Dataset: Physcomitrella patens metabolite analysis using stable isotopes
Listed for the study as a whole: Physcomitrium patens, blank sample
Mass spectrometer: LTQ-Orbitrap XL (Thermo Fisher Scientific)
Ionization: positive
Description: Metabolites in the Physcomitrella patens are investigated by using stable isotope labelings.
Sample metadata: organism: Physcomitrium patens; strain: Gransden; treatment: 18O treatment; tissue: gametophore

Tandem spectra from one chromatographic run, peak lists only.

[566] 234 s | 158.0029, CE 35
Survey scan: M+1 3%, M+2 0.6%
peak 97.0169 / 41
peak 107.0546 / 29
peak 114.9924 / 7
peak 117.0007 / 100
peak 118.0845 / 5
peak 129.0246 / 4
peak 139.0596 / 5

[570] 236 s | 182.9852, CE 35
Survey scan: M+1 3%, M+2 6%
peak 139.1157 / 6
peak 141.9667 / 100

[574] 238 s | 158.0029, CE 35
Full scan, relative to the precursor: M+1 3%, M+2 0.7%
peak 106.9981 / 31
peak 116.9899 / 100

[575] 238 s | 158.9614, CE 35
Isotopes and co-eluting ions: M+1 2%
peak 97.0210 / 100
peak 101.0627 / 3
peak 115.0600 / 17
peak 117.0193 / 14
peak 117.9738 / 10
peak 129.0038 / 9

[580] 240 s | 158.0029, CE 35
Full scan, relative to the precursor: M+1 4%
peak 107.0291 / 29
peak 117.0493 / 100

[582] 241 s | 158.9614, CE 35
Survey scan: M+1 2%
peak 97.0364 / 100
peak 101.0081 / 4
peak 107.1152 / 4
peak 114.9986 / 17
peak 117.0499 / 12
peak 118.0039 / 12
peak 129.0559 / 8

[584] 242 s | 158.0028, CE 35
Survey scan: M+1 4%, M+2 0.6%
peak 95.0320 / 3
peak 97.0152 / 43
peak 107.0133 / 31
peak 114.9938 / 7
peak 117.0144 / 100
peak 118.0513 / 5
peak 128.9922 / 3
peak 139.0778 / 4

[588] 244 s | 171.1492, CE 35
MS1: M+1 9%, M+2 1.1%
peak 72.1037 / 18
peak 89.0998 / 100
peak 129.8890 / 4
peak 153.1267 / 6

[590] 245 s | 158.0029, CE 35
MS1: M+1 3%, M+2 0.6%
peak 95.0379 / 3
peak 97.0297 / 39
peak 107.0305 / 29
peak 115.0772 / 6
peak 117.0180 / 100
peak 118.0418 / 4
peak 129.0416 / 4
peak 139.1115 / 5

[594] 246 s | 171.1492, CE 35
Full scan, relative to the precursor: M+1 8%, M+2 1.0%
peak 87.0144 / 4
peak 101.0814 / 18
peak 113.0521 / 10
peak 130.0969 / 41
peak 150.0374 / 10
peak 153.1817 / 100
peak 156.1801 / 5

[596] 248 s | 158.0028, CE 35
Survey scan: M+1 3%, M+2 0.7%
peak 97.0487 / 39
peak 107.0163 / 29
peak 115.0243 / 8
peak 117.0262 / 100
peak 117.9989 / 5
peak 128.9525 / 4
peak 138.9879 / 5

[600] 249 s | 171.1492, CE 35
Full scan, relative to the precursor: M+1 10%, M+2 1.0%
peak 72.0863 / 100
peak 135.0929 / 12
peak 143.0121 / 5
peak 154.1219 / 3

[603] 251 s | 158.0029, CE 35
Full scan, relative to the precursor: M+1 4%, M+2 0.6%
peak 107.0483 / 29
peak 117.0311 / 100

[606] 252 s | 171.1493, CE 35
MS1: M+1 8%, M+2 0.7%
peak 89.1271 / 100
peak 153.1788 / 8

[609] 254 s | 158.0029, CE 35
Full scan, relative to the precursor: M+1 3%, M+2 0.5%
peak 107.0343 / 29
peak 117.0318 / 100

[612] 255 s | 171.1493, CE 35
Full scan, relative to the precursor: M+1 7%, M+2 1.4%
peak 89.1107 / 100
peak 153.1614 / 6

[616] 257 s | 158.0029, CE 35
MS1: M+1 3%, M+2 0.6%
peak 107.0995 / 32
peak 117.0369 / 100

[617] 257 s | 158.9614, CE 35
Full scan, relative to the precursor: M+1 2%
peak 97.0304 / 100
peak 107.1112 / 4
peak 114.9855 / 19
peak 117.0714 / 12
peak 118.0337 / 11
peak 129.0584 / 8

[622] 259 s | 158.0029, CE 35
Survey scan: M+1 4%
peak 107.0187 / 29
peak 116.9969 / 100

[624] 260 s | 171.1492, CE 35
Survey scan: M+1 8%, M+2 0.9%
peak 92.9085 / 6
peak 97.0993 / 6
peak 111.0510 / 6
peak 125.0798 / 9
peak 126.8840 / 10
peak 129.1740 / 9
peak 130.0717 / 41
peak 134.1508 / 4
peak 135.1548 / 24
peak 141.0599 / 4
peak 148.0431 / 8
peak 153.0401 / 100
peak 156.1130 / 7
peak 159.0034 / 16

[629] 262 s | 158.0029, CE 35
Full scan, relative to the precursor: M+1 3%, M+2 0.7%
peak 106.9887 / 30
peak 117.0351 / 100

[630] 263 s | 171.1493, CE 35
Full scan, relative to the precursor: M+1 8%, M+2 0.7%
peak 83.1109 / 3
peak 100.9985 / 15
peak 107.0042 / 5
peak 109.0858 / 11
peak 111.0829 / 4
peak 113.0854 / 5
peak 114.1539 / 4
peak 125.1336 / 7
peak 130.0843 / 16
peak 138.9986 / 8
peak 143.1459 / 18
peak 153.1701 / 100
peak 155.1552 / 3
peak 155.9500 / 3
peak 161.8629 / 3

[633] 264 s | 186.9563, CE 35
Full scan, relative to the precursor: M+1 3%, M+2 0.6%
peak 97.1176 / 16
peak 115.0302 / 30
peak 125.0717 / 27
peak 128.9823 / 9
peak 143.1291 / 22
peak 145.9675 / 100
peak 163.9620 / 10

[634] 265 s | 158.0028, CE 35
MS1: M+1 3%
peak 107.0359 / 29
peak 117.0224 / 100

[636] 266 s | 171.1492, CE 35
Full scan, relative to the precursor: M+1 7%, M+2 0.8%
peak 72.1037 / 100
peak 129.1216 / 6
peak 130.1014 / 21
peak 135.0927 / 7
peak 153.1539 / 32

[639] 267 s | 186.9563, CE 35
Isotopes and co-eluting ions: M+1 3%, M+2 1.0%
peak 115.0667 / 30
peak 124.9825 / 27
peak 129.0363 / 9
peak 142.9829 / 27
peak 145.9782 / 100
peak 163.9663 / 10
peak 169.0804 / 4

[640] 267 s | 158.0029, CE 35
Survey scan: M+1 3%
peak 107.0453 / 30
peak 117.0434 / 100

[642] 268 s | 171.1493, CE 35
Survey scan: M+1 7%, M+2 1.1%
peak 73.1001 / 22
peak 114.0765 / 4
peak 125.0222 / 8
peak 126.0098 / 5
peak 129.0463 / 9
peak 130.1343 / 33
peak 135.1399 / 18
peak 143.0771 / 20
peak 148.0254 / 5
peak 153.1145 / 100
peak 156.0669 / 13

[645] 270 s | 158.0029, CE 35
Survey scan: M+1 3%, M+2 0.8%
peak 107.0256 / 31
peak 117.0194 / 100

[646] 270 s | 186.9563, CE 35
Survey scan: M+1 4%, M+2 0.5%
peak 96.9885 / 16
peak 114.9980 / 30
peak 124.9567 / 25
peak 128.9960 / 8
peak 142.9723 / 25
peak 145.9326 / 100
peak 163.8830 / 11

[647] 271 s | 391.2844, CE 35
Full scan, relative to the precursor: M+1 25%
peak 149.0869 / 100
peak 167.0009 / 24
peak 260.0884 / 9
peak 260.8403 / 3
peak 278.9165 / 33

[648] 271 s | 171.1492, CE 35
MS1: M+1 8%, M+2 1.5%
peak 72.1004 / 100
peak 73.0606 / 11
peak 97.1327 / 5
peak 125.0249 / 7
peak 127.1282 / 4
peak 129.9919 / 83
peak 143.1145 / 9
peak 147.9027 / 11
peak 150.0890 / 30
peak 153.1026 / 38
peak 158.9794 / 8
peak 160.0392 / 3

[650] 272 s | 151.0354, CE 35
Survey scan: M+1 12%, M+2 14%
peak 110.0759 / 100
peak 111.0310 / 6
peak 127.8908 / 6

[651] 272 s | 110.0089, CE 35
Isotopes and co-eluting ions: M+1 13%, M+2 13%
peak 69.0951 / 29
peak 82.0742 / 100
peak 100.0166 / 3

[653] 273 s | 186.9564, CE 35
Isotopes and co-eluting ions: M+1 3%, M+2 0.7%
peak 97.1201 / 17
peak 99.0064 / 18
peak 114.9781 / 30
peak 124.9653 / 24
peak 128.0256 / 7
peak 129.0566 / 9
peak 131.0943 / 17
peak 142.9000 / 27
peak 145.9407 / 100
peak 155.0553 / 20
peak 163.8873 / 11
peak 169.1108 / 5

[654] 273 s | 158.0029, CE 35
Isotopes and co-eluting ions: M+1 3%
peak 107.0402 / 31
peak 112.0458 / 51
peak 117.0412 / 100
peak 130.0324 / 4

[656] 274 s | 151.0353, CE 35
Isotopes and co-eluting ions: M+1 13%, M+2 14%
peak 110.0543 / 100
peak 111.0435 / 11
peak 127.8798 / 6

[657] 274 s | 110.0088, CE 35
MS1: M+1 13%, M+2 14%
peak 66.0932 / 100
peak 69.0682 / 14
peak 82.1041 / 44
peak 97.8906 / 4

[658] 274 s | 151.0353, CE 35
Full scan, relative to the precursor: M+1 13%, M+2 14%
peak 111.1472 / 17
peak 112.0491 / 100
peak 130.0153 / 7

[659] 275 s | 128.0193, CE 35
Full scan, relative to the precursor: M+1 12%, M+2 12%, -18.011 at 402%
peak 84.0894 / 15
peak 110.0384 / 100

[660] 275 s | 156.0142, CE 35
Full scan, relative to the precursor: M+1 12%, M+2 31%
peak 110.0361 / 100
peak 127.9157 / 6

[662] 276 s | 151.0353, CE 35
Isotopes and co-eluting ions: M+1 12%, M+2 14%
peak 110.0374 / 100
peak 111.0922 / 9
peak 127.9280 / 6

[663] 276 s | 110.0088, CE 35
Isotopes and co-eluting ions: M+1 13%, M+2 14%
peak 66.0962 / 100
peak 69.0511 / 13
peak 82.0854 / 40
peak 89.6548 / 36
peak 98.4021 / 14

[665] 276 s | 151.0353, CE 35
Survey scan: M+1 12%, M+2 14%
peak 112.0893 / 100
peak 129.9531 / 6

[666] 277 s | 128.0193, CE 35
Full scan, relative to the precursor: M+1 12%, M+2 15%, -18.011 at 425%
peak 84.0940 / 13
peak 100.0779 / 5
peak 110.0346 / 100

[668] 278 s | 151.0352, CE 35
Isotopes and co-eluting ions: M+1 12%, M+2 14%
peak 110.1124 / 100
peak 111.0563 / 5
peak 127.8792 / 5

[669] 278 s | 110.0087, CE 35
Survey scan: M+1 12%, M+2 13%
peak 69.0649 / 38
peak 82.0718 / 100
peak 97.9861 / 8

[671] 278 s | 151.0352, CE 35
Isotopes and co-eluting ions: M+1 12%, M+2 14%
peak 109.0183 / 4
peak 111.1408 / 13
peak 112.0682 / 100
peak 130.0342 / 5

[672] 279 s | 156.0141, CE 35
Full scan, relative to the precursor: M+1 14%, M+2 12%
peak 110.0636 / 100
peak 127.9476 / 6

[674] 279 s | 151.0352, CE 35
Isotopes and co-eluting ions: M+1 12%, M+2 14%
peak 110.0216 / 100
peak 111.0455 / 9
peak 127.9130 / 7

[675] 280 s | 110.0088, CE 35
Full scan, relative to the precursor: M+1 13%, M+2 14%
peak 66.0680 / 100
peak 69.0503 / 13
peak 82.1065 / 41
peak 97.8917 / 3

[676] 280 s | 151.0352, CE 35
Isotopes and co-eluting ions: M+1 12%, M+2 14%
peak 109.0513 / 4
peak 111.0700 / 13
peak 112.0672 / 100
peak 129.9744 / 6
peak 131.9363 / 4

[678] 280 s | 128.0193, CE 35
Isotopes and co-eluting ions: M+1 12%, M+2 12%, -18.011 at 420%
peak 84.0928 / 11
peak 100.0746 / 5
peak 110.0391 / 100

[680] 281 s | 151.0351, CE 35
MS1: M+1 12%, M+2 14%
peak 110.0654 / 100
peak 111.0940 / 8
peak 127.9280 / 6

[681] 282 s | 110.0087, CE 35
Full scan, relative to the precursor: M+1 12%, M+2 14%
peak 69.0478 / 32
peak 82.0771 / 100

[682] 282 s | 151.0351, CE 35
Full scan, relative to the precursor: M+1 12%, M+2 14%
peak 109.0582 / 5
peak 112.0707 / 100
peak 129.9589 / 6

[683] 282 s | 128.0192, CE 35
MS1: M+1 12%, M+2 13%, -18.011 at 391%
peak 84.1099 / 10
peak 100.1394 / 4
peak 110.0652 / 100

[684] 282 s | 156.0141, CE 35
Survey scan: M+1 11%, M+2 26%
peak 110.0757 / 100
peak 128.0863 / 6

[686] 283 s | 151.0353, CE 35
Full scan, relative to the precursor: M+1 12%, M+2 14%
peak 110.0459 / 100
peak 111.0764 / 8
peak 127.8671 / 6

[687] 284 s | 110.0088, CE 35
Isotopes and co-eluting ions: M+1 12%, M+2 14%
peak 66.1137 / 50
peak 69.1107 / 6
peak 82.0550 / 24
peak 89.5370 / 100
peak 98.3755 / 39
